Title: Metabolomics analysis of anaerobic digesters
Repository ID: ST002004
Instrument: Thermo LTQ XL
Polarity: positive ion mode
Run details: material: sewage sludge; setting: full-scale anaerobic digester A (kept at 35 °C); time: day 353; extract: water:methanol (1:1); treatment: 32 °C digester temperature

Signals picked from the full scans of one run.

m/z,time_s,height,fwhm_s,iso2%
219.017,998,4.1e5,34,-
208.990,998,1.9e4,46,-
146.980,998,1.9e4,39,-
309.099,998,1.3e4,14,-
146.094,999,2.0e4,13,-
96.921,999,1.8e4,31,-
191.022,999,1.3e4,17,-
82.970,999,1.2e4,45,-
256.945,999,1.1e4,7,-
83.060,999,8.8e3,25,-
98.975,1000,2.6e4,12,-
158.985,1001,2.6e4,5,-
199.180,1001,1.3e4,10,-
240.015,1001,1.3e4,36,-
372.347,1001,1.1e4,10,-
391.224,1001,9.3e3,7,-
164.107,1002,7.7e4,11,-
200.042,1002,8.5e3,4,-
165.113,1002,2.5e5,5,-
165.965,1002,3.1e4,54,-
159.999,1003,9.7e3,40,-
163.132,1003,9.2e3,36,-
61.047,1004,1.5e4,11,-
139.987,1004,7.9e3,7,-
112.895,1005,1.9e4,8,-
165.050,1005,1.1e4,20,-
207.159,1005,1.1e4,56,-
164.120,1005,9.7e3,6,-
309.099,1005,8.1e3,4,-
158.996,1006,2.4e5,5,-
74.096,1006,1.4e5,17,-
139.990,1006,1.1e4,32,-
358.368,1006,9.4e3,18,-
321.958,1006,8.9e3,11,-
165.109,1007,2.3e5,15,-
153.089,1007,1.1e4,17,-
302.305,1007,1.1e4,54,-
146.093,1008,2.2e4,9,-
200.042,1008,1.2e4,9,-
267.171,1008,8.4e3,21,-
98.975,1009,2.0e4,12,-
243.287,1009,1.1e4,12,-
325.068,1009,1.1e4,11,-
420.279,1009,1.1e4,81,-
277.477,1009,8.4e3,16,-
158.012,1010,1.3e5,56,-
204.994,1010,4.8e4,143,-
164.116,1010,2.3e4,22,-
158.986,1010,1.7e4,13,-
474.974,1010,1.4e4,53,-
69.044,1010,8.6e3,12,-
261.130,1010,9.9e3,15,-
200.027,1011,3.0e4,15,-
377.006,1011,2.0e4,15,-
181.978,1011,2.0e4,20,-
104.107,1011,1.5e4,48,-
82.026,1011,9.3e3,16,-
101.070,1012,5.5e4,72,-
193.143,1013,9.2e3,5,-
114.091,1014,1.4e4,12,-
435.250,1015,2.5e4,56,-
480.280,1015,1.1e4,10,-
114.892,1015,9.7e3,14,-
223.005,1017,1.8e4,70,-
183.061,1017,1.3e4,10,-
146.093,1017,1.1e4,18,-
155.154,1017,9.6e3,12,-
59.053,1017,8.5e3,24,-
158.000,1017,8.3e3,7,-
117.113,1018,1.3e4,40,-
164.140,1018,1.3e4,33,-
164.079,1018,1.3e4,38,-
217.104,1018,1.1e4,39,-
411.322,1018,1.1e4,13,-
256.947,1018,1.1e4,22,-
165.109,1019,1.9e5,11,-
60.057,1019,1.0e4,19,-
109.076,1019,8.0e3,26,-
118.086,1020,2.3e4,4,-
65.019,1021,1.2e4,37,-
105.042,1022,3.1e4,9,-
98.975,1022,2.0e4,12,-
112.896,1022,1.7e4,24,-
155.154,1022,1.5e4,5,-
213.934,1022,1.2e4,7,-
356.472,1022,9.2e3,5,-
165.109,1023,1.9e5,8,-
567.328,1023,1.8e4,5,-
146.094,1023,1.6e4,7,-
455.347,1023,1.6e4,21,-
199.180,1023,1.1e4,28,-
66.149,1023,1.1e4,72,-
474.974,1023,1.0e4,16,-
153.090,1023,9.3e3,9,-
146.099,1023,8.9e3,9,-
463.301,1024,3.0e4,14,-
279.159,1024,2.7e4,25,-
131.162,1024,1.5e4,13,-
243.287,1024,1.3e4,23,-
268.102,1024,1.1e4,37,-
69.044,1024,8.5e3,5,-
306.263,1024,8.3e3,20,-
140.001,1025,3.7e5,4,-
83.060,1025,1.2e4,17,-
165.050,1025,9.9e3,7,-
464.305,1026,9.8e3,20,-
150.093,1026,9.4e3,5,-
480.279,1027,1.3e4,21,-
183.976,1027,9.0e3,11,-
194.655,1027,7.7e3,40,-
164.106,1028,6.4e4,10,-
60.045,1028,1.7e4,10,-
182.992,1028,1.0e4,13,-
181.028,1030,3.8e5,14,-
96.922,1030,1.7e4,21,-
164.115,1031,5.3e4,10,-
98.975,1031,1.9e4,13,-
164.117,1031,1.6e4,13,-
60.057,1031,8.9e3,6,-
261.131,1031,8.4e3,8,-
217.104,1031,8.2e3,7,-
101.071,1032,5.5e4,12,-
325.072,1032,1.5e4,8,-
82.026,1032,8.0e3,5,-
288.117,1033,1.2e4,26,-
306.263,1033,1.1e4,29,-
183.061,1033,9.9e3,9,-
317.988,1033,8.3e3,18,-
114.892,1034,8.8e3,8,-
289.113,1034,7.9e3,23,-
241.528,1035,1.1e4,21,-
164.121,1035,1.0e4,8,-
223.010,1035,8.9e3,8,-
326.066,1035,1.8e4,14,-
200.042,1035,1.2e4,32,-
202.019,1035,1.1e4,31,-
420.280,1035,8.9e3,16,-
118.086,1036,2.1e4,6,-
80.993,1036,1.1e4,25,-
325.072,1037,1.8e4,20,-
158.985,1037,1.4e4,38,-
60.045,1037,1.2e4,7,-
109.076,1038,8.9e3,6,-
167.110,1038,7.6e3,21,-
153.090,1039,8.6e3,28,-
181.028,1040,4.1e5,10,-
158.985,1040,1.6e4,9,-
277.478,1040,9.8e3,10,-
326.068,1040,9.1e3,5,-
104.992,1041,2.8e4,23,-
167.963,1041,2.2e4,37,-
166.114,1041,1.5e4,53,-
255.989,1041,1.1e4,51,-
66.149,1041,9.8e3,96,-
158.996,1042,2.0e5,18,-
183.047,1042,1.5e4,13,-
455.348,1042,1.5e4,14,-
372.346,1042,9.5e3,5,-
165.050,1042,8.4e3,12,-
87.091,1043,1.9e4,17,-
114.091,1043,1.4e4,22,-
59.073,1043,8.4e3,93,-
256.939,1043,1.4e4,22,-
193.143,1043,1.0e4,40,-
411.321,1043,8.6e3,13,-
200.026,1045,2.8e4,9,-
200.019,1045,2.5e4,46,-
286.108,1045,1.9e4,10,-
123.089,1045,1.0e4,10,-
197.955,1045,8.4e3,15,-
239.106,1045,7.6e3,10,-
83.060,1046,1.1e4,8,-
207.159,1046,1.0e4,61,-
503.376,1046,8.2e3,12,-
199.001,1047,1.3e4,26,-
146.099,1047,1.0e4,22,-
309.097,1047,7.6e3,12,-
77.071,1048,1.8e4,32,-
146.093,1048,1.2e4,25,-
464.306,1048,8.9e3,13,-
181.028,1049,3.8e5,25,-
286.119,1049,3.1e4,4,-
274.273,1049,1.8e4,13,-
200.028,1049,1.4e4,13,-
168.122,1049,1.1e4,31,-
109.076,1049,1.1e4,7,-
199.180,1049,1.1e4,24,-
165.109,1050,2.1e5,22,-
206.991,1051,3.2e4,81,-
114.892,1051,9.9e3,12,-
240.015,1052,1.1e4,27,-
60.057,1052,9.4e3,29,-
114.091,1053,2.4e4,9,-
138.938,1053,1.9e4,21,-
117.113,1053,1.4e4,25,-
267.172,1053,1.3e4,4,-
455.350,1053,1.1e4,5,-
261.131,1053,1.1e4,17,-
141.005,1054,1.7e4,14,-
268.103,1054,1.5e4,12,-
150.094,1054,1.3e4,67,-
202.027,1054,1.3e4,32,-
165.115,1054,1.1e4,17,-
256.947,1054,1.0e4,12,-
164.106,1055,5.2e4,8,-
87.091,1055,1.9e4,24,-
459.350,1055,9.9e3,4,-
81.520,1055,7.7e3,9,-
120.966,1057,7.5e4,25,-
164.107,1057,6.0e4,6,-
164.117,1057,2.4e4,8,-
213.934,1057,1.4e4,23,-
98.975,1057,1.3e4,11,-
223.006,1057,1.3e4,17,-
82.970,1057,1.1e4,98,-
64.016,1057,1.0e4,4,-
317.989,1057,7.7e3,12,-
158.012,1058,1.1e5,69,-
165.965,1058,3.0e4,65,-
139.990,1058,1.0e4,7,-
217.104,1058,8.8e3,21,-
118.086,1059,3.5e4,45,-
98.975,1059,2.2e4,9,-
309.099,1060,8.3e3,12,-
158.996,1060,1.6e5,14,-
81.987,1060,3.4e4,12,-
124.094,1060,2.5e4,15,-
105.042,1060,2.1e4,41,-
83.060,1060,1.1e4,12,-
185.021,1060,7.6e3,7,-
164.116,1063,2.6e4,21,-
164.100,1063,1.6e4,23,-
69.045,1064,8.8e3,5,-
166.113,1065,1.8e4,14,-
77.071,1066,2.1e4,15,-
164.097,1066,8.4e3,8,-
273.167,1066,8.1e3,9,-
200.027,1067,2.1e4,21,-
200.019,1067,2.1e4,9,-
104.992,1068,1.8e4,20,-
164.140,1068,1.4e4,30,-
420.279,1068,8.5e3,22,-
464.305,1068,8.5e3,9,-
82.026,1068,8.0e3,6,-
316.001,1068,2.1e4,11,-
241.528,1068,1.5e4,7,-
164.106,1069,6.6e4,8,-
325.073,1069,1.9e4,17,-
98.975,1069,1.7e4,8,-
181.978,1069,1.2e4,22,-
391.224,1069,1.2e4,26,-
140.001,1070,4.0e5,14,-
294.929,1070,1.7e4,12,-
358.011,1070,1.1e4,31,-
546.399,1070,1.1e4,46,-
411.321,1070,1.0e4,24,-
286.118,1071,2.8e4,4,-
256.951,1071,1.0e4,23,-
165.109,1072,2.2e5,24,4
287.116,1072,1.2e5,177,-
104.107,1072,1.6e4,8,-
185.021,1072,9.4e3,14,-
240.015,1072,7.9e3,21,-
140.001,1073,4.2e5,6,-
193.143,1073,1.1e4,32,-
146.093,1074,2.4e4,9,-
98.975,1074,1.6e4,6,-
158.996,1075,1.3e5,14,-
77.071,1075,2.3e4,17,-
140.001,1076,3.6e5,4,-
268.097,1077,1.8e4,18,-
200.019,1078,3.0e4,12,-
200.018,1078,1.8e4,33,-
146.980,1078,1.6e4,36,-
59.053,1078,8.2e3,18,-
286.119,1079,2.4e4,9,-
168.122,1079,8.6e3,12,-
200.026,1080,2.6e4,12,-
200.028,1080,1.6e4,14,-
163.132,1080,1.0e4,13,-
114.892,1080,7.9e3,5,-
98.975,1081,1.8e4,13,-
198.950,1081,1.1e4,6,-
81.987,1082,4.3e4,17,-
406.202,1082,9.4e3,12,-
109.076,1083,1.1e4,19,-
199.180,1083,9.8e3,41,-
79.991,1083,9.1e3,4,-
88.075,1084,9.6e4,145,-
459.350,1084,1.0e4,11,-
139.990,1084,9.7e3,27,-
165.109,1084,2.1e5,14,-
546.398,1084,1.1e4,21,-
305.157,1084,8.6e3,8,-
503.375,1084,8.5e3,4,-
268.102,1085,1.0e4,27,-
105.042,1087,2.5e4,17,-
138.938,1087,1.1e4,30,-
411.321,1088,8.4e3,11,-
480.279,1089,9.1e3,9,-
164.107,1091,7.0e4,9,-
241.049,1091,1.9e4,59,-
81.987,1092,3.4e4,13,-
455.347,1092,1.5e4,26,-
164.096,1092,1.2e4,4,-
114.091,1093,1.6e4,60,-
325.072,1093,1.5e4,21,-
104.992,1093,1.4e4,9,-
225.002,1093,8.0e3,28,-
140.001,1093,3.7e5,6,-
158.996,1093,1.4e5,46,-
277.104,1093,7.7e3,14,-
218.033,1094,1.3e5,70,-
183.047,1095,2.0e4,6,-
166.114,1095,1.8e4,7,-
200.019,1095,1.5e4,8,-
168.122,1095,1.1e4,13,-
474.973,1095,1.0e4,7,-
80.993,1095,1.0e4,8,-
240.015,1095,8.3e3,9,-
141.005,1096,1.3e4,28,-
98.975,1097,1.5e4,13,-
198.950,1097,7.6e3,5,-
180.994,1098,1.1e4,8,-
358.367,1098,9.5e3,28,-
325.072,1099,1.8e4,21,-
117.113,1099,1.2e4,15,-
118.086,1100,2.5e4,42,-
194.653,1100,7.8e3,47,-
288.117,1102,1.5e4,40,-
326.068,1102,1.5e4,15,-
83.060,1102,1.1e4,36,-
146.093,1103,2.8e4,5,-
218.996,1103,2.1e4,11,-
104.992,1103,2.0e4,27,-
267.172,1103,1.4e4,8,-
256.939,1103,1.4e4,17,-
286.121,1103,1.2e4,4,-
193.142,1103,1.2e4,15,-
420.279,1103,8.0e3,13,-
74.096,1104,1.5e5,163,-
131.162,1104,1.1e4,55,-
164.106,1106,6.0e4,12,-
202.027,1107,1.0e4,28,-
153.089,1107,8.8e3,12,-
140.001,1108,3.4e5,17,-
202.019,1108,7.9e3,13,-
370.294,1110,1.9e4,10,-
98.975,1110,1.7e4,13,-
268.103,1110,1.2e4,14,-
240.015,1110,8.1e3,13,-
172.152,1110,7.9e3,20,-
114.091,1110,1.8e4,21,-
262.981,1110,1.0e4,25,-
163.132,1110,9.3e3,9,-
77.071,1111,2.3e4,5,-
112.896,1111,1.7e4,13,-
146.099,1111,1.3e4,65,-
309.097,1111,1.0e4,13,-
158.985,1112,1.3e4,89,-
105.042,1114,1.9e4,27,-
87.091,1114,9.4e3,20,-
181.979,1114,8.2e3,6,-
64.015,1115,4.0e5,5,-
120.966,1116,5.2e4,86,-
80.993,1116,1.2e4,4,-
109.076,1116,7.7e3,22,-
81.987,1117,3.4e4,15,-
140.001,1118,3.5e5,6,-
165.109,1118,2.4e5,30,-
287.116,1118,1.2e5,34,-
286.107,1118,1.8e4,46,-
406.201,1118,9.8e3,6,-
567.328,1118,1.3e4,37,-
164.106,1119,5.9e4,7,-
164.140,1119,1.7e4,29,-
326.066,1119,1.6e4,48,-
117.113,1119,1.1e4,26,-
289.113,1119,9.8e3,47,-
166.116,1119,9.2e3,9,-
104.107,1120,9.7e3,11,-
197.955,1120,7.7e3,8,-
146.094,1121,1.4e4,16,-
274.273,1121,1.1e4,32,-
420.280,1121,8.9e3,6,-
124.094,1122,2.2e4,15,-
480.279,1123,8.2e3,5,-
195.122,1123,8.1e3,13,-
326.068,1124,1.6e4,7,-
155.154,1124,1.2e4,39,-
200.019,1125,1.6e4,16,-
168.122,1125,8.0e3,26,-
325.073,1126,1.9e4,25,-
83.060,1126,9.1e3,35,-
202.027,1126,9.0e3,21,-
411.321,1126,8.9e3,19,-
277.477,1126,8.0e3,14,-
118.086,1127,1.4e4,12,-
96.921,1127,1.2e4,7,-
225.002,1127,8.7e3,6,-
